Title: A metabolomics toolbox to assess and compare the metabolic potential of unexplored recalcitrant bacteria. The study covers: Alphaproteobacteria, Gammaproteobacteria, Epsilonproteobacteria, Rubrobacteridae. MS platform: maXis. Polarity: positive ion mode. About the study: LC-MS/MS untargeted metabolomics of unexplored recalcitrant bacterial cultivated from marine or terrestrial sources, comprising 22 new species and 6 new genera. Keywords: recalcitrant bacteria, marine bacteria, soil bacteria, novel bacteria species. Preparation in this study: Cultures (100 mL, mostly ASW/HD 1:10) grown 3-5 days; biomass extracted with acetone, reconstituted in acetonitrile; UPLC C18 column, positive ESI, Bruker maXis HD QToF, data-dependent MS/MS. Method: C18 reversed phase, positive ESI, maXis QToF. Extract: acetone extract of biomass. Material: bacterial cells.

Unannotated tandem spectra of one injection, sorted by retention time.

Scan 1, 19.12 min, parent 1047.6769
Peak m/z	INTENSITY
199.1334	33
200.1363	15
307.2636	15
749.4279	17
750.4341	10
875.5718	12
1047.6786	1000

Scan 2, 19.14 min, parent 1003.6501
Peak m/z	INTENSITY
199.1335	32
200.1367	18
215.1296	11
307.2640	13
849.4819	11
865.4748	12
1003.6520	1000

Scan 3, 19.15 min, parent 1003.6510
Peak m/z	INTENSITY
199.1329	30
307.2624	10
1003.6524	1000

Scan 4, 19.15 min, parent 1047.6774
Peak m/z	INTENSITY
199.1330	24
749.4271	20
875.5699	17
909.4999	10
1047.6787	1000

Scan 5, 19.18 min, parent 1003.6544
Peak m/z	INTENSITY
199.1332	28
705.4000	8
1003.6516	1000

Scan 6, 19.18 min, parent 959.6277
Peak m/z	INTENSITY
199.1324	31
307.2621	15
959.6244	1000

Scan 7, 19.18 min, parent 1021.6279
Peak m/z	INTENSITY
243.1205	91
257.1367	107
271.1518	150
373.1840	79
427.2300	89
471.2568	91
515.2841	92
691.3856	116
763.4062	116
791.4353	82
863.4949	1000
864.4982	445
865.5043	109
879.4891	979
880.4940	436
881.4969	143
1019.6255	731
1021.6339	498

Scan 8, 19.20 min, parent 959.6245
Peak m/z	INTENSITY
199.1328	32
200.1354	10
959.6266	1000

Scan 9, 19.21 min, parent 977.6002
Peak m/z	INTENSITY
200.1010	78
214.1167	77
227.1255	75
257.1357	127
271.1516	159
373.1833	103
427.2309	88
471.2542	126
647.3591	88
719.3798	93
819.4694	1000
820.4741	414
821.4788	144
835.4644	846
836.4684	394
837.4703	99
975.5989	721
977.6063	367

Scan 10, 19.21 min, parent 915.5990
Peak m/z	INTENSITY
199.1328	41
915.5992	1000

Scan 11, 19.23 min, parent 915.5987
Peak m/z	INTENSITY
199.1331	21
307.2644	13
915.5986	1000

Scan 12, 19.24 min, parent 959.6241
Peak m/z	INTENSITY
199.1328	23
959.6264	1000

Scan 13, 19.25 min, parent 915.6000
Peak m/z	INTENSITY
199.1326	23
915.5992	1000

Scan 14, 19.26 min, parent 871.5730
Peak m/z	INTENSITY
199.1322	23
871.5742	1000

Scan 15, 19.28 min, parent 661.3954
Peak m/z	INTENSITY
198.0864	78
199.1335	330
214.1190	94
215.1279	73
241.1051	79
271.1521	128
285.1312	98
452.2480	75
532.2858	120
582.3284	1000
582.8317	647
583.3328	245
583.8320	87
590.3268	875
590.8277	498
591.3301	186
638.3917	81
661.3881	120

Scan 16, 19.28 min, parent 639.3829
Peak m/z	INTENSITY
184.0709	62
197.0781	62
199.1331	216
213.0733	60
257.1353	82
271.1523	101
329.1557	83
474.2606	72
510.2736	96
538.3028	73
560.3156	1000
560.8179	497
561.3192	210
561.8154	61
568.3137	749
568.8161	409
569.3173	159
616.3765	107

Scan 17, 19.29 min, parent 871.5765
Peak m/z	INTENSITY
199.1328	22
871.5734	1000

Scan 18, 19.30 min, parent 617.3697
Peak m/z	INTENSITY
198.0858	71
199.1332	190
228.0970	72
241.1039	68
271.1513	107
285.1313	85
452.2474	69
488.2592	152
488.7603	70
538.3026	1000
538.8051	640
539.3067	225
539.8041	68
546.3002	852
546.8024	427
547.3040	145
594.3680	97
617.3619	88

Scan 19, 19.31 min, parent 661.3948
Peak m/z	INTENSITY
197.0788	85
199.1327	336
241.1045	94
257.1355	72
271.1520	136
285.1310	71
329.1577	69
452.2481	78
532.2840	120
582.3290	1000
582.8311	645
583.3322	238
590.3265	819
590.8285	512
591.3293	188
591.8296	79
638.3922	96
661.3889	123

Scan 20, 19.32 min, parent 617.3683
Peak m/z	INTENSITY
197.0782	83
198.0853	71
199.1333	234
241.1046	86
271.1511	162
285.1302	111
329.1565	75
488.2590	128
488.7601	87
524.3061	81
538.3029	1000
538.8051	578
539.3060	216
546.3001	822
546.8026	475
547.3029	147
594.3643	146
617.3602	124

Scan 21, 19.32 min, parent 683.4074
Peak m/z	INTENSITY
109.1013	71
199.1328	383
200.1357	66
214.1172	94
241.1039	73
271.1518	96
283.2625	151
554.2954	121
554.7994	66
582.3275	80
604.3424	1000
604.8430	490
605.3447	250
612.3405	858
612.8408	507
613.3428	215
618.3548	81
660.4034	84

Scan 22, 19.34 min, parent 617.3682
Peak m/z	INTENSITY
197.0785	96
198.0860	96
199.1329	257
228.0970	73
241.1044	77
271.1513	95
285.1305	75
329.1572	83
488.2601	128
488.7607	70
524.3052	99
538.3033	1000
538.8055	510
539.3068	203
546.3013	794
546.8029	466
547.3036	181
594.3645	119

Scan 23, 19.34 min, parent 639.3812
Peak m/z	INTENSITY
197.0780	93
198.0870	65
199.1330	288
228.0969	89
241.1046	105
271.1514	122
283.2629	96
285.1317	74
510.2723	128
546.3192	88
560.3170	1000
560.8188	522
561.3202	190
568.3141	791
568.8152	452
569.3183	198
616.3804	108
616.8821	66

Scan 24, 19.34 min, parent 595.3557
Peak m/z	INTENSITY
197.0787	125
198.0864	99
199.1331	186
213.0734	86
228.0969	89
242.1126	79
271.1521	107
283.2639	85
285.1316	80
466.2458	203
502.2922	93
516.2903	1000
516.7925	535
517.2942	212
524.2883	803
524.7896	423
525.2913	153
572.3522	143

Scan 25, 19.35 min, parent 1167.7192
Peak m/z	INTENSITY
271.1516	182
301.1627	94
617.3487	98
661.3763	113
705.4031	104
793.4529	117
837.4830	314
838.4858	115
909.5028	209
923.5181	122
937.5328	174
1009.5916	1000
1010.5949	580
1011.5955	164
1025.5867	938
1026.5900	515
1027.5942	173
1167.7209	794

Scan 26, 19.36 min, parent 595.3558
Peak m/z	INTENSITY
197.0782	113
198.0856	104
199.1331	180
228.0971	99
241.1048	101
242.1127	95
271.1522	139
285.1311	90
329.1581	99
466.2475	203
502.2920	89
516.2905	1000
516.7928	667
517.2950	219
524.2882	894
524.7905	527
525.2908	171
572.3536	131

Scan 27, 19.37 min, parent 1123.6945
Peak m/z	INTENSITY
257.1366	95
271.1519	216
301.1617	92
529.2983	100
573.3257	90
617.3513	115
661.3774	98
793.4538	235
794.4574	129
865.4769	186
893.5068	153
965.5649	1000
966.5684	560
967.5692	148
981.5588	949
982.5636	477
983.5650	131
1123.6943	617

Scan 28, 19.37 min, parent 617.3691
Peak m/z	INTENSITY
197.0787	103
198.0867	89
199.1327	286
228.0972	88
241.1048	99
242.1122	96
271.1517	122
285.1307	98
488.2586	166
488.7614	77
538.3033	1000
538.8048	583
539.3070	234
546.3007	960
546.8026	471
547.3029	186
594.3646	137
594.8690	79

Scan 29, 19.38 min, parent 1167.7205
Peak m/z	INTENSITY
271.1512	173
573.3230	99
617.3498	115
661.3757	137
793.4530	101
837.4806	292
838.4852	137
909.5012	254
910.5043	98
937.5320	180
938.5372	100
1009.5894	1000
1010.5928	512
1011.5977	157
1025.5847	888
1026.5873	489
1027.5908	157
1167.7184	808

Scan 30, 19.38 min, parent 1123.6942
Peak m/z	INTENSITY
199.1329	95
257.1366	89
271.1519	212
315.1777	86
573.3241	106
705.4006	89
793.4536	226
794.4595	102
865.4766	200
879.4913	93
893.5081	142
965.5644	1000
966.5678	506
967.5706	141
981.5588	927
982.5623	459
983.5648	137
1123.6940	613
